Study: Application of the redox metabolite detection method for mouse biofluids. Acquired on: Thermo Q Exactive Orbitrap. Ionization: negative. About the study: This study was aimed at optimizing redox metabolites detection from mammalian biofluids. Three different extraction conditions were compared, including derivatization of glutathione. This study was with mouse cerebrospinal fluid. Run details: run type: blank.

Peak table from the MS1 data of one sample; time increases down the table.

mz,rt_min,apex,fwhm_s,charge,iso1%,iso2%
145.126,9.89,5.1e4,51,-,-,-
129.000,9.92,1.6e5,20,-,-,-
87.046,9.92,1.5e5,10,-,-,-
256.240,9.92,1.3e5,50,-,-,-
128.038,9.92,1.3e5,16,-,-,-
129.058,9.92,1.1e5,51,-,-,-
196.987,9.92,1.0e5,48,-,-,-
73.031,9.92,1.0e5,40,-,-,-
158.129,9.92,9.4e4,51,-,-,-
227.076,9.92,8.8e4,8,-,-,-
141.094,9.92,4.7e4,51,-,-,-
183.105,9.92,4.2e4,48,-,-,-
115.006,9.92,4.1e4,51,-,-,-
166.043,9.92,4.0e4,52,-,-,-
238.893,9.92,3.6e4,12,-,-,-
201.117,9.92,3.5e4,16,-,-,-
213.146,9.92,3.5e4,48,-,-,-
199.101,9.92,3.1e4,49,-,-,-
111.047,9.92,2.8e4,48,-,-,-
241.221,9.94,1.3e5,50,-,-,-
281.253,9.94,3.9e5,53,-,-,-
115.078,9.94,3.7e5,5,-,-,-
228.935,9.94,2.5e5,51,-,-,-
394.972,9.94,2.3e5,5,1,17,8
166.057,9.94,1.5e5,12,-,-,-
143.074,9.94,9.9e4,51,-,-,-
155.110,9.94,7.2e4,48,-,-,-
137.969,9.94,6.4e4,51,-,-,-
169.090,9.94,5.6e4,48,-,-,-
137.027,9.94,4.4e4,51,-,-,-
109.042,9.94,3.8e4,49,-,-,-
153.094,9.94,3.3e4,48,-,-,-
157.053,9.94,3.2e4,43,-,-,-
267.237,9.94,3.2e4,51,-,-,-
116.930,9.97,3.0e5,10,-,-,-
93.036,9.97,2.4e5,10,1,8,-
100.987,9.97,2.3e5,10,-,-,-
89.026,9.97,2.1e5,10,-,-,-
90.973,9.97,2.1e5,11,-,-,-
76.971,9.97,1.8e5,7,-,-,-
129.095,9.97,1.8e5,20,1,10,-
84.011,9.97,8.4e4,31,-,-,-
107.052,9.97,3.2e4,51,-,-,-
93.020,9.97,3.1e4,7,-,-,-
360.894,9.97,2.8e4,40,-,-,-
249.153,9.99,2.0e5,53,-,-,-
261.153,9.99,3.4e5,53,-,-,-
227.205,9.99,2.8e5,53,-,-,-
233.158,9.99,1.6e5,50,-,-,-
297.052,9.99,1.4e5,53,-,-,-
171.105,9.99,1.4e5,48,-,-,-
122.970,9.99,1.4e5,18,-,-,-
140.981,9.99,1.3e5,12,-,-,-
185.158,9.99,1.1e5,51,-,-,-
144.113,9.99,1.0e5,51,-,-,-
213.189,9.99,7.0e4,48,-,-,-
163.064,9.99,6.6e4,48,-,-,-
172.146,9.99,5.3e4,26,-,-,-
149.099,9.99,4.5e4,41,-,-,-
169.126,9.99,4.5e4,49,-,-,-
117.931,9.99,4.2e4,51,-,-,-
143.918,9.99,3.9e4,48,-,-,-
125.902,9.99,3.0e4,10,-,-,-
165.044,10.03,3.1e5,18,-,-,-
138.022,10.03,8.6e4,40,-,-,-
116.937,10.03,7.2e4,16,-,-,-
200.177,10.03,6.8e4,48,-,-,-
122.027,10.03,3.7e4,51,-,-,-
117.058,10.03,3.6e4,51,-,-,-
306.903,10.03,3.5e4,7,-,-,-
363.099,10.03,3.4e4,16,-,-,-
188.955,10.03,3.3e4,52,-,-,-
187.101,10.03,3.3e4,29,-,-,-
169.101,10.03,3.2e4,47,-,-,-
131.073,10.03,3.0e4,53,-,-,-
166.960,10.03,3.0e4,49,-,-,-
133.947,10.07,2.5e5,29,-,-,-
90.973,10.07,2.0e5,11,-,-,-
135.947,10.07,1.5e5,34,-,-,-
114.939,10.07,1.3e5,18,-,-,-
80.967,10.07,1.2e5,29,-,-,-
154.090,10.07,8.6e4,48,-,-,-
294.907,10.07,7.8e4,148,-,-,-
129.021,10.07,7.5e4,51,-,-,-
96.979,10.07,7.3e4,14,-,-,-
74.993,10.07,6.0e4,43,-,-,-
135.047,10.07,5.8e4,51,-,-,-
182.012,10.07,5.5e4,48,-,-,-
310.884,10.07,4.8e4,12,-,-,-
116.082,10.07,3.9e4,33,-,-,-
105.938,10.07,3.8e4,51,-,-,-
184.941,10.07,3.2e4,43,-,-,-
112.042,10.07,2.9e4,38,-,-,-
100.988,10.10,2.3e5,11,-,-,-
117.021,10.10,1.4e5,27,-,-,-
115.042,10.10,1.4e5,29,-,-,-
341.114,10.10,1.1e5,46,-,-,-
246.933,10.10,8.4e4,108,-,-,-
146.027,10.10,5.1e4,51,-,-,-
207.015,10.10,2.9e4,48,-,-,-
116.931,10.14,2.4e5,11,-,-,-
89.026,10.14,2.2e5,15,-,-,-
116.936,10.14,8.2e4,11,-,-,-
220.151,10.14,4.5e4,7,-,-,-
124.946,10.18,1.1e5,48,-,-,-
125.063,10.18,3.1e4,28,-,-,-
221.187,10.18,2.9e4,9,-,-,-
87.047,10.21,1.6e5,18,-,-,-
197.990,10.21,1.1e5,48,-,-,-
182.967,10.21,6.3e4,48,-,-,-
122.035,10.21,4.5e4,51,-,-,-
127.079,10.21,4.0e4,51,-,-,-
166.057,10.25,2.0e5,37,-,-,-
102.058,10.25,1.8e5,13,-,-,-
129.095,10.25,1.8e5,9,-,-,-
114.938,10.25,1.7e5,26,-,-,-
135.032,10.25,1.7e5,27,-,-,-
128.038,10.25,1.4e5,13,-,-,-
123.904,10.25,9.9e4,51,-,-,-
244.989,10.25,4.0e4,12,-,-,-
111.022,10.25,4.0e4,49,-,-,-
171.000,10.25,3.7e4,26,-,-,-
161.048,10.25,3.3e4,48,-,-,-
254.225,10.25,3.2e4,11,-,-,-
165.043,10.29,3.0e5,31,-,-,-
122.970,10.29,1.4e5,18,-,-,-
118.043,10.29,6.5e4,51,-,-,-
171.069,10.29,4.2e4,48,-,-,-
155.074,10.29,3.9e4,37,-,-,-
125.902,10.29,3.8e4,26,-,-,-
336.904,10.29,3.2e4,45,-,-,-
172.956,10.32,4.6e4,7,-,-,-
255.230,10.32,4.5e4,7,-,-,-
150.004,10.32,4.5e4,48,-,-,-
103.042,10.32,3.3e4,49,-,-,-
113.026,10.32,2.9e4,51,-,-,-
151.078,10.32,2.9e4,26,-,-,-
133.946,10.36,2.3e5,20,-,-,-
115.041,10.36,1.5e5,7,-,-,-
205.163,10.36,8.2e4,48,-,-,-
96.986,10.36,2.9e4,62,-,-,-
76.971,10.40,2.0e5,11,-,-,-
222.918,10.40,1.9e5,51,-,-,-
128.998,10.40,1.5e5,9,-,-,-
128.037,10.40,1.1e5,9,-,-,-
185.085,10.40,3.6e4,48,-,-,-
104.001,10.40,3.3e4,73,-,-,-
127.042,10.40,3.0e4,51,-,-,-
144.978,10.40,2.9e4,51,-,-,-
129.093,10.43,1.7e5,18,-,-,-
177.095,10.43,9.8e4,48,-,-,-
94.978,10.43,6.9e4,13,-,-,-
140.968,10.43,6.1e4,51,-,-,-
94.994,10.43,4.5e4,20,-,-,-
93.020,10.43,3.9e4,31,-,-,-
161.012,10.43,3.8e4,49,-,-,-
111.010,10.43,3.7e4,51,-,-,-
221.120,10.43,3.2e4,7,-,-,-
137.988,10.43,2.9e4,20,-,-,-
116.929,10.47,2.5e5,13,-,-,-
101.062,10.47,2.0e5,20,-,-,-
76.971,10.47,1.8e5,7,-,-,-
135.031,10.47,1.7e5,13,-,-,-
135.946,10.47,1.3e5,13,-,-,-
101.026,10.47,6.6e4,51,-,-,-
91.041,10.47,5.5e4,50,-,-,-
199.003,10.47,5.4e4,48,-,-,-
145.052,10.47,4.7e4,22,-,-,-
194.943,10.47,4.5e4,48,-,-,-
235.125,10.47,4.0e4,51,-,-,-
212.078,10.47,3.2e4,43,-,-,-
155.949,10.47,3.0e4,43,-,-,-
111.001,10.47,2.8e4,41,-,-,-
264.164,10.51,1.5e5,53,-,-,-
115.041,10.51,1.5e5,15,-,-,-
95.981,10.51,1.3e5,26,-,-,-
157.089,10.51,1.0e5,48,-,-,-
262.911,10.51,9.9e4,98,-,-,-
133.089,10.51,9.8e4,47,-,-,-
198.957,10.51,9.3e4,48,-,-,-
84.010,10.51,7.7e4,20,-,-,-
105.021,10.51,6.5e4,51,-,-,-
174.957,10.51,6.4e4,48,-,-,-
179.992,10.51,5.2e4,48,-,-,-
172.144,10.51,4.4e4,22,-,-,-
136.042,10.51,4.3e4,51,-,-,-
100.987,10.54,2.2e5,22,-,-,-
112.986,10.54,1.5e5,13,-,-,-
128.036,10.54,1.2e5,11,-,-,-
151.042,10.54,1.2e5,49,-,-,-
180.961,10.54,9.4e4,48,-,-,-
73.030,10.54,8.8e4,11,-,-,-
204.916,10.54,8.4e4,48,-,-,-
110.026,10.54,6.7e4,48,-,-,-
74.992,10.54,6.5e4,33,-,-,-
137.943,10.54,6.0e4,51,-,-,-
159.069,10.54,3.6e4,48,-,-,-
220.182,10.58,3.5e5,50,-,-,-
154.950,10.58,2.2e5,48,-,-,-
89.025,10.58,1.9e5,7,-,-,-
